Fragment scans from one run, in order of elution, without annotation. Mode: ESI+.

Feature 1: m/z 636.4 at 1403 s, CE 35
+++ (>50%): 576.1
+ (<15%): 547.0 / 577.1 / 618.2 / 636.1

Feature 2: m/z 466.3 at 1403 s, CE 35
+++ (>50%): 294.6
++ (15-50%): 258.6 / 329.8
+ (<15%): 136.8 / 144.7 / 153.7 / 162.7 / 216.7 / 240.7 / 276.7 / 298.8 / 312.0 / 312.7 / 316.8

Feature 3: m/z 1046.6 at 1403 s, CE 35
+++ (>50%): 1046.4
+ (<15%): 914.4 / 915.4 / 1028.3 / 1029.4

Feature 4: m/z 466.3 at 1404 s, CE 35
+++ (>50%): 294.6
++ (15-50%): 258.7 / 329.9
+ (<15%): 136.9 / 153.8 / 162.7 / 216.7 / 240.7 / 276.8 / 312.6 / 316.9

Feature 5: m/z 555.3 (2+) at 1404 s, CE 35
+++ (>50%): 636.1
++ (15-50%): 456.4
+ (<15%): 294.7 / 324.7 / 464.3 / 465.1 / 474.2 / 546.0

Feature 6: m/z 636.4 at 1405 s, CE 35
+++ (>50%): 576.1
++ (15-50%): 636.1
+ (<15%): 547.0 / 577.2 / 618.2

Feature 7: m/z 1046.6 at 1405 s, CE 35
+++ (>50%): 1046.3
+ (<15%): 914.4 / 915.4 / 1028.3 / 1029.4

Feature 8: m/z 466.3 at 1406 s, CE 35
+++ (>50%): 294.6
++ (15-50%): 258.8 / 316.8 / 329.8
+ (<15%): 136.8 / 153.9 / 162.7 / 216.7 / 222.6 / 240.7 / 276.6 / 312.6

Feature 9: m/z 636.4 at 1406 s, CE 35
+++ (>50%): 576.1
++ (15-50%): 636.1
+ (<15%): 547.0 / 577.2 / 618.1

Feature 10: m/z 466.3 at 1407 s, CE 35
+++ (>50%): 294.6 / 295.7
++ (15-50%): 258.6 / 259.7 / 317.9 / 329.8 / 330.8
+ (<15%): 136.8 / 162.7 / 276.6 / 277.7 / 312.6 / 317.0 / 449.1

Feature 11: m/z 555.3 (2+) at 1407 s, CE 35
+++ (>50%): 636.1
++ (15-50%): 456.4 / 474.0
+ (<15%): 294.7 / 324.7 / 398.7 / 465.0 / 536.8 / 545.9 / 548.8

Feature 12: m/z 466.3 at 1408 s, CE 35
+++ (>50%): 294.6
++ (15-50%): 258.6 / 329.8
+ (<15%): 136.8 / 153.7 / 162.7 / 216.7 / 240.7 / 276.7 / 312.5 / 316.8

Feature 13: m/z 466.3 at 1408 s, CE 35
+++ (>50%): 294.6 / 295.8
++ (15-50%): 258.7 / 259.7 / 317.9 / 329.8 / 330.8
+ (<15%): 136.8 / 162.6 / 240.5 / 241.8 / 276.6 / 277.6 / 316.9

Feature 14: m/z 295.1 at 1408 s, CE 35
+++ (>50%): 258.6 / 294.7
++ (15-50%): 114.7 / 162.7 / 240.1 / 276.7
+ (<15%): 96.7 / 126.7 / 144.7 / 216.7 / 222.8 / 234.9 / 237.0 / 240.8

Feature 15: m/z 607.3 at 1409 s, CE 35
+++ (>50%): 607.1
+ (<15%): 395.2 / 396.1

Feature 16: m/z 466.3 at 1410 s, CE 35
+++ (>50%): 294.6
++ (15-50%): 258.7 / 316.9 / 329.8
+ (<15%): 136.8 / 144.8 / 153.8 / 162.6 / 216.7 / 222.8 / 240.7 / 276.7 / 311.9 / 312.7

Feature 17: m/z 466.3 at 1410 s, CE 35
+++ (>50%): 294.6 / 295.6
++ (15-50%): 258.7 / 259.8 / 317.9 / 329.7 / 330.9
+ (<15%): 136.8 / 216.7 / 240.6 / 276.6 / 277.7 / 316.9 / 448.8

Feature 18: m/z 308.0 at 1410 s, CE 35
+++ (>50%): 307.7
+ (<15%): 265.7 / 279.8 / 289.9

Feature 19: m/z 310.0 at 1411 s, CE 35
+++ (>50%): 309.7
+ (<15%): 267.7 / 281.8 / 291.8

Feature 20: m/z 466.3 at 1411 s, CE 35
+++ (>50%): 294.6
++ (15-50%): 258.7 / 329.8
+ (<15%): 136.7 / 144.7 / 153.7 / 162.7 / 216.7 / 240.9 / 276.7 / 312.5 / 316.8

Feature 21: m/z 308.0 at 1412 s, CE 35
+++ (>50%): 307.7
+ (<15%): 265.7 / 279.8 / 289.8

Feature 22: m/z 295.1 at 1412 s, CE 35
+++ (>50%): 258.7 / 294.8
++ (15-50%): 114.7 / 162.6 / 239.8 / 240.7 / 276.7
+ (<15%): 96.7 / 126.7 / 132.7 / 144.7 / 216.7 / 222.7 / 257.9

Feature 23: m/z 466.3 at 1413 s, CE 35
+++ (>50%): 294.7 / 295.7
++ (15-50%): 258.7 / 259.7 / 317.9 / 330.9
+ (<15%): 136.9 / 137.9 / 216.6 / 276.7 / 277.8 / 316.9 / 329.7 / 448.8

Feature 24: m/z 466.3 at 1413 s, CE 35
+++ (>50%): 294.6
++ (15-50%): 258.7 / 329.7
+ (<15%): 136.8 / 153.9 / 162.7 / 216.7 / 240.8 / 276.8 / 312.0 / 312.7 / 316.8

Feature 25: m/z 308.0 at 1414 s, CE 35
+++ (>50%): 307.7
+ (<15%): 265.6 / 289.7 / 290.9

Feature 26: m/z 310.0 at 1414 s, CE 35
+++ (>50%): 309.7
+ (<15%): 267.7 / 291.7

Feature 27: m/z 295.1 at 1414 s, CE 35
+++ (>50%): 258.6 / 294.8
++ (15-50%): 114.7 / 240.5 / 276.7
+ (<15%): 96.7 / 126.7 / 132.5 / 144.7 / 162.7 / 216.6 / 222.6 / 236.9 / 239.5

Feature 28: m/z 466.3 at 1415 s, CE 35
+++ (>50%): 294.7
++ (15-50%): 258.6 / 329.8
+ (<15%): 136.8 / 144.7 / 153.6 / 162.7 / 216.8 / 222.6 / 240.8 / 276.8 / 312.7 / 316.8 / 466.0

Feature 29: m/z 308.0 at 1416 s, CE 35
+++ (>50%): 307.7
+ (<15%): 265.8 / 290.1

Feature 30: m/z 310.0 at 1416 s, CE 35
+++ (>50%): 309.7
+ (<15%): 267.8 / 291.8

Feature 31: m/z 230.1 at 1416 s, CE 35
+++ (>50%): 229.8
+ (<15%): 181.8 / 193.8 / 211.8 / 212.8

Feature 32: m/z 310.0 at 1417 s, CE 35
+++ (>50%): 309.7
+ (<15%): 267.7 / 291.9

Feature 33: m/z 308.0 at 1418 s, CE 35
+++ (>50%): 307.7
+ (<15%): 265.7 / 289.8

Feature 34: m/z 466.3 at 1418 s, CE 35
+++ (>50%): 294.6
++ (15-50%): 258.7 / 316.9 / 329.9
+ (<15%): 136.8 / 153.8 / 162.7 / 216.7 / 240.6 / 276.6 / 311.6 / 312.6 / 430.7 / 447.9

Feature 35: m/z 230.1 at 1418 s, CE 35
+++ (>50%): 229.8
+ (<15%): 181.8 / 193.8 / 211.7 / 212.9

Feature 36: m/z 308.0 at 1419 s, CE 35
+++ (>50%): 307.7
+ (<15%): 265.7 / 289.8

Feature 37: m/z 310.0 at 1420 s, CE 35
+++ (>50%): 309.7
+ (<15%): 267.8 / 291.8

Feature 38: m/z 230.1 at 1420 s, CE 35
+++ (>50%): 229.8
+ (<15%): 181.9 / 193.8 / 211.8

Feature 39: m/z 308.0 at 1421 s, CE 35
+++ (>50%): 307.7
+ (<15%): 243.9 / 244.9 / 247.8 / 262.3 / 265.6 / 266.8 / 279.8 / 289.9 / 290.9

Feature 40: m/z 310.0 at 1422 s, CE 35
+++ (>50%): 309.7
+ (<15%): 267.6 / 281.7 / 291.8

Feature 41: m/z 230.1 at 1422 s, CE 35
+++ (>50%): 229.8
+ (<15%): 181.8 / 193.9 / 211.8 / 212.8

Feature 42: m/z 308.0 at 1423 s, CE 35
+++ (>50%): 307.7
+ (<15%): 265.6 / 289.9

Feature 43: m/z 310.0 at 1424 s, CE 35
+++ (>50%): 309.7
+ (<15%): 267.7

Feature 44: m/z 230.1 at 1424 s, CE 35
+++ (>50%): 229.8
+ (<15%): 181.8 / 193.9 / 211.8 / 212.8

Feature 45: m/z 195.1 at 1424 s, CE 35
+++ (>50%): 194.8

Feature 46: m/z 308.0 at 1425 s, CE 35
+++ (>50%): 307.7
+ (<15%): 265.7 / 279.8 / 289.9

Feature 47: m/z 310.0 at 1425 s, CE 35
+++ (>50%): 309.7
+ (<15%): 267.7 / 292.0

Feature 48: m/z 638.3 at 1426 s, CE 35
+++ (>50%): 475.9
+ (<15%): 578.2

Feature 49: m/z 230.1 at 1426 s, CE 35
+++ (>50%): 229.8
+ (<15%): 181.7 / 193.8 / 211.8 / 212.8

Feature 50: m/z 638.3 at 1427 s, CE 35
+++ (>50%): 475.9
+ (<15%): 578.3

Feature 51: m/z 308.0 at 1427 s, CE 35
+++ (>50%): 307.7
+ (<15%): 265.7 / 289.8

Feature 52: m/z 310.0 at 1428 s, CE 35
+++ (>50%): 309.8
+ (<15%): 267.7 / 281.8 / 291.8

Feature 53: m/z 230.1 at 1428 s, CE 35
+++ (>50%): 229.7
+ (<15%): 181.8 / 193.9 / 211.8

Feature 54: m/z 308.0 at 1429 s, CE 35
+++ (>50%): 307.7
+ (<15%): 265.7 / 289.9

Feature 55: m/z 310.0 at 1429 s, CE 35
+++ (>50%): 309.7
+ (<15%): 267.6 / 292.0

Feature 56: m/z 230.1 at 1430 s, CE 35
+++ (>50%): 229.8
+ (<15%): 181.8 / 193.8 / 211.8 / 212.8

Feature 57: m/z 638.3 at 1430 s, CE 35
+++ (>50%): 475.9
+ (<15%): 578.2 / 620.0

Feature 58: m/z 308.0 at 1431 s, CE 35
+++ (>50%): 307.7
+ (<15%): 265.7 / 279.7 / 289.9

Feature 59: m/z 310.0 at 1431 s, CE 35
+++ (>50%): 309.7
+ (<15%): 267.7 / 291.9

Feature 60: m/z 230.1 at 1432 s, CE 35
+++ (>50%): 229.8
+ (<15%): 181.7 / 193.8 / 211.7 / 212.9

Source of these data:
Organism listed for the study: Solanum lycopersicum
Mass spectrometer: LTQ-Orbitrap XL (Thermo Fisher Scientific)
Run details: ecotype: Micro-Tom; dev stage: stage 2 fruit; cultivar: Micro-Tom; tissue: fruit; organism: Solanum lycopersicum
Project: Comparison of tomato fruit metabolites among fruit maturation
Accession: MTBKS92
